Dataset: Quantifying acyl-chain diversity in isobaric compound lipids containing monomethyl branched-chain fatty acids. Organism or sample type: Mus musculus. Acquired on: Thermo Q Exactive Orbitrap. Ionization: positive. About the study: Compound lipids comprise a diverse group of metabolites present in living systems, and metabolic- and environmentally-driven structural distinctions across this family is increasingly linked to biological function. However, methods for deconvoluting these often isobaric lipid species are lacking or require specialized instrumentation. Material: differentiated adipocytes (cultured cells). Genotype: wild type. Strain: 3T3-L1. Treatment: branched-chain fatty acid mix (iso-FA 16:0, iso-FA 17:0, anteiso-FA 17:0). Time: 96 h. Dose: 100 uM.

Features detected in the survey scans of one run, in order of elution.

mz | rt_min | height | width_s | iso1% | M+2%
836.768 | 14.12 | 1.0e6 | 1 | 54 | -
808.737 | 14.12 | 8.5e5 | 1 | 58 | -
794.722 | 14.12 | 7.6e5 | 1 | 53 | -
874.784 | 14.12 | 6.7e5 | 1 | 63 | -
806.722 | 14.12 | 6.7e5 | 1 | 54 | -
862.784 | 14.12 | 6.6e5 | 1 | 62 | -
792.706 | 14.12 | 6.0e5 | 1 | 53 | -
864.799 | 14.12 | 4.7e5 | 1 | 54 | 27
832.738 | 14.12 | 4.6e5 | 1 | 54 | -
860.768 | 14.12 | 3.6e5 | 1 | 60 | -
820.737 | 14.17 | 3.4e6 | 1 | 55 | -
822.752 | 14.17 | 3.2e6 | 1 | 53 | -
848.768 | 14.17 | 2.9e6 | 1 | 55 | -
850.783 | 14.17 | 2.4e6 | 1 | 51 | 25
818.722 | 14.17 | 1.6e6 | 2 | 54 | -
846.753 | 14.17 | 1.4e6 | 1 | 66 | -
834.753 | 14.17 | 1.2e6 | 1 | 58 | -
876.799 | 14.17 | 1.2e6 | 1 | 59 | -
836.767 | 14.17 | 1.2e6 | 1 | 55 | -
794.721 | 14.17 | 1.0e6 | 2 | 49 | -
808.737 | 14.17 | 9.9e5 | 2 | 58 | -
792.706 | 14.17 | 9.4e5 | 2 | - | -
806.722 | 14.17 | 9.0e5 | 2 | 56 | -
874.784 | 14.17 | 7.1e5 | 1 | 68 | -
862.784 | 14.17 | 7.1e5 | 2 | 63 | -
864.799 | 14.17 | 4.9e5 | 2 | 52 | 23
832.738 | 14.17 | 4.7e5 | 2 | - | -
860.768 | 14.17 | 3.9e5 | 1 | 58 | -
848.768 | 14.26 | 3.9e5 | 2 | - | -
822.753 | 14.26 | 3.5e5 | 2 | - | -
820.737 | 14.26 | 3.3e5 | 2 | 68 | -
822.752 | 14.39 | 5.0e5 | 3 | 50 | -
820.737 | 14.39 | 4.6e5 | 3 | 58 | -
822.752 | 14.44 | 7.1e5 | 2 | 56 | -
850.783 | 14.44 | 6.1e5 | 2 | 58 | 23
821.741 | 14.44 | 4.4e5 | 2 | - | -
824.766 | 14.44 | 3.8e5 | 2 | - | -
818.721 | 14.44 | 3.7e5 | 2 | 62 | -
876.799 | 14.44 | 3.4e5 | 2 | 50 | -
836.768 | 14.44 | 3.2e5 | 2 | 42 | -
820.737 | 14.48 | 7.3e5 | 1 | 48 | -
822.752 | 14.48 | 6.6e5 | 1 | 51 | -
848.768 | 14.48 | 5.6e5 | 1 | 62 | -
850.783 | 14.48 | 5.1e5 | 1 | - | -
846.752 | 14.48 | 3.0e5 | 1 | - | -
393.289 | 14.55 | 2.0e6 | 22 | - | -
805.548 | 14.55 | 8.5e5 | 18 | - | -
391.257 | 14.55 | 3.8e5 | 20 | 27 | -
261.148 | 14.56 | 4.3e5 | 19 | - | -
822.752 | 14.62 | 6.1e5 | 2 | 55 | -
820.737 | 14.62 | 5.8e5 | 2 | 59 | -
848.768 | 14.62 | 4.8e5 | 2 | 80 | -
850.783 | 14.62 | 4.7e5 | 2 | 50 | 24
824.767 | 14.62 | 3.1e5 | 2 | 53 | -
820.737 | 14.71 | 4.1e5 | 1 | - | -
848.768 | 14.71 | 3.9e5 | 2 | - | -
822.752 | 14.73 | 2.3e6 | 1 | 54 | -
820.737 | 14.73 | 2.3e6 | 1 | 65 | -
848.768 | 14.73 | 1.9e6 | 1 | 59 | -
850.783 | 14.73 | 1.5e6 | 1 | 64 | 26
818.722 | 14.73 | 1.1e6 | 2 | 62 | -
846.753 | 14.73 | 1.0e6 | 2 | 58 | -
834.753 | 14.73 | 9.3e5 | 2 | - | -
836.767 | 14.73 | 8.5e5 | 1 | 53 | -
808.737 | 14.73 | 7.6e5 | 2 | 59 | -
794.721 | 14.73 | 7.5e5 | 2 | 55 | -
876.799 | 14.73 | 7.1e5 | 2 | 63 | -
792.706 | 14.73 | 7.1e5 | 2 | - | -
806.721 | 14.73 | 6.8e5 | 2 | 53 | -
874.784 | 14.73 | 5.3e5 | 2 | 58 | -
862.783 | 14.73 | 4.9e5 | 2 | 60 | -
832.738 | 14.73 | 4.0e5 | 2 | - | -
850.784 | 14.76 | 3.5e5 | 2 | - | -
822.752 | 14.77 | 3.0e5 | 2 | - | -
822.753 | 14.80 | 7.1e5 | 1 | 49 | -
820.737 | 14.80 | 6.9e5 | 1 | 57 | -
850.784 | 14.80 | 5.7e5 | 1 | 46 | -
848.768 | 14.80 | 5.5e5 | 1 | 61 | -
818.722 | 14.80 | 3.6e5 | 1 | 48 | -
846.754 | 14.80 | 3.1e5 | 1 | 59 | -
824.767 | 14.80 | 3.0e5 | 1 | 44 | -
372.318 | 14.88 | 6.0e5 | 15 | - | -
416.372 | 14.89 | 1.9e6 | 14 | 26 | -
393.296 | 14.91 | 9.0e5 | 12 | - | -
259.190 | 14.92 | 4.0e5 | 15 | - | -
371.315 | 14.93 | 2.4e6 | 15 | - | -
820.737 | 14.99 | 1.7e6 | 2 | 56 | -
822.752 | 14.99 | 1.7e6 | 2 | 48 | -
848.768 | 14.99 | 1.4e6 | 2 | 62 | -
850.783 | 14.99 | 1.2e6 | 2 | 54 | 26
818.722 | 14.99 | 8.5e5 | 2 | 58 | -
846.753 | 14.99 | 7.4e5 | 2 | 63 | -
836.768 | 14.99 | 6.5e5 | 2 | 53 | 26
834.753 | 14.99 | 6.4e5 | 2 | 56 | -
876.800 | 14.99 | 6.2e5 | 2 | 54 | -
808.737 | 14.99 | 5.4e5 | 2 | 53 | -
806.722 | 14.99 | 5.2e5 | 2 | 46 | -
794.721 | 14.99 | 5.1e5 | 2 | 46 | -
792.706 | 14.99 | 4.9e5 | 2 | 50 | -
874.784 | 14.99 | 4.2e5 | 2 | 68 | -
862.785 | 14.99 | 4.1e5 | 2 | 53 | -
878.813 | 14.99 | 3.3e5 | 2 | 49 | 17
822.752 | 15.11 | 1.5e6 | 2 | 51 | -
820.737 | 15.11 | 1.3e6 | 2 | 55 | -
848.768 | 15.11 | 1.3e6 | 2 | 57 | -
850.783 | 15.11 | 1.2e6 | 2 | 44 | 24
846.753 | 15.11 | 6.7e5 | 2 | 51 | -
818.722 | 15.11 | 5.5e5 | 2 | 58 | -
876.799 | 15.11 | 5.5e5 | 2 | 64 | -
836.767 | 15.11 | 5.2e5 | 2 | 58 | -
834.752 | 15.11 | 4.7e5 | 2 | 67 | -
808.737 | 15.11 | 4.6e5 | 3 | 58 | -
794.721 | 15.11 | 4.0e5 | 3 | 45 | -
862.784 | 15.11 | 3.7e5 | 2 | 62 | -
792.706 | 15.11 | 3.4e5 | 2 | 58 | -
806.721 | 15.11 | 3.3e5 | 2 | - | -
701.618 | 15.16 | 4.2e5 | 18 | 51 | -
822.752 | 15.19 | 6.1e5 | 2 | 60 | -
820.737 | 15.19 | 6.1e5 | 2 | 66 | -
848.768 | 15.19 | 5.7e5 | 2 | 53 | -
850.783 | 15.19 | 4.5e5 | 2 | 64 | -
822.753 | 15.22 | 6.9e5 | 1 | 47 | -
820.737 | 15.22 | 6.6e5 | 1 | 51 | -
848.768 | 15.22 | 6.3e5 | 1 | 60 | -
850.783 | 15.22 | 6.0e5 | 1 | 52 | -
824.767 | 15.22 | 3.5e5 | 1 | - | -
674.482 | 15.26 | 3.7e5 | 16 | - | -
850.783 | 15.26 | 3.1e6 | 2 | 53 | 25
722.429 | 15.26 | 2.5e6 | 11 | 48 | 10
621.309 | 15.26 | 2.4e6 | 11 | 38 | 7
708.414 | 15.26 | 2.3e6 | 11 | 39 | 10
666.367 | 15.26 | 2.1e6 | 12 | 38 | 10
818.721 | 15.26 | 1.9e6 | 2 | 57 | -
846.753 | 15.26 | 1.8e6 | 2 | 58 | -
836.767 | 15.26 | 1.6e6 | 2 | 54 | -
834.752 | 15.26 | 1.6e6 | 2 | 59 | -
876.799 | 15.26 | 1.5e6 | 2 | 56 | -
808.737 | 15.26 | 1.4e6 | 2 | - | -
794.721 | 15.26 | 1.2e6 | 2 | - | -
806.721 | 15.26 | 1.2e6 | 2 | 53 | -
792.705 | 15.26 | 1.0e6 | 2 | - | -
862.784 | 15.26 | 9.4e5 | 3 | 55 | -
874.784 | 15.26 | 9.3e5 | 2 | - | -
638.336 | 15.26 | 6.7e5 | 11 | 38 | 7
796.736 | 15.26 | 5.6e5 | 4 | - | -
864.798 | 15.26 | 5.5e5 | 3 | - | -
694.398 | 15.26 | 5.3e5 | 10 | 39 | 15
811.755 | 15.26 | 4.0e5 | 2 | - | -
643.291 | 15.28 | 4.5e5 | 13 | 39 | 10
822.753 | 15.32 | 6.4e5 | 2 | 59 | -
848.768 | 15.32 | 5.3e5 | 2 | - | -
821.741 | 15.32 | 3.4e5 | 2 | - | -
818.722 | 15.32 | 3.0e5 | 2 | - | -
821.741 | 15.35 | 3.5e5 | 2 | - | -
851.787 | 15.35 | 3.3e5 | 2 | - | -
805.548 | 15.41 | 9.9e5 | 89 | - | -
822.752 | 15.45 | 1.7e6 | 1 | 54 | -
820.737 | 15.45 | 1.6e6 | 1 | 56 | -
848.768 | 15.45 | 1.4e6 | 1 | 57 | -
850.783 | 15.45 | 1.3e6 | 1 | 51 | 26
280.162 | 15.45 | 1.2e6 | 245 | - | -
836.768 | 15.45 | 6.7e5 | 1 | 50 | 29
876.799 | 15.45 | 6.3e5 | 3 | - | -
818.721 | 15.45 | 6.3e5 | 2 | 59 | -
834.753 | 15.45 | 6.1e5 | 2 | 58 | -
846.753 | 15.45 | 6.0e5 | 1 | 66 | -
808.736 | 15.45 | 5.7e5 | 2 | - | -
794.722 | 15.45 | 4.5e5 | 2 | - | -
862.784 | 15.45 | 4.4e5 | 2 | - | -
874.784 | 15.45 | 4.4e5 | 2 | 50 | -
878.813 | 15.45 | 3.8e5 | 2 | - | -
806.722 | 15.45 | 3.7e5 | 2 | 77 | -
792.706 | 15.45 | 3.4e5 | 2 | - | -
368.424 | 15.46 | 9.7e5 | 16 | - | -
422.325 | 15.50 | 1.1e6 | 123 | - | -
438.347 | 15.51 | 1.3e6 | 138 | 14 | -
391.310 | 15.52 | 3.8e5 | 165 | 30 | -
804.545 | 15.53 | 3.2e6 | 92 | - | -
423.329 | 15.53 | 3.1e5 | 111 | - | -
391.262 | 15.55 | 3.4e5 | 46 | - | -
371.315 | 15.55 | 4.1e5 | 65 | - | -
822.752 | 15.56 | 2.2e6 | 1 | 53 | -
820.737 | 15.56 | 1.9e6 | 1 | 56 | -
848.768 | 15.56 | 1.8e6 | 1 | 61 | -
850.783 | 15.56 | 1.7e6 | 1 | 55 | 23
824.767 | 15.56 | 1.1e6 | 1 | 55 | 13
836.768 | 15.56 | 8.4e5 | 1 | 55 | -
834.753 | 15.56 | 8.3e5 | 1 | 53 | -
846.753 | 15.56 | 8.1e5 | 1 | 55 | -
818.722 | 15.56 | 8.0e5 | 1 | 56 | -
876.799 | 15.56 | 7.9e5 | 1 | 63 | -
808.737 | 15.56 | 6.9e5 | 1 | 49 | -
794.721 | 15.56 | 5.6e5 | 2 | 48 | -
874.784 | 15.56 | 5.1e5 | 2 | 54 | -
806.722 | 15.56 | 4.8e5 | 2 | 54 | -
862.783 | 15.56 | 4.8e5 | 2 | 52 | -
792.705 | 15.56 | 4.2e5 | 2 | 57 | -
864.798 | 15.56 | 3.4e5 | 2 | 45 | -
810.751 | 15.56 | 3.2e5 | 3 | 66 | -
393.289 | 15.59 | 2.2e6 | 196 | - | -
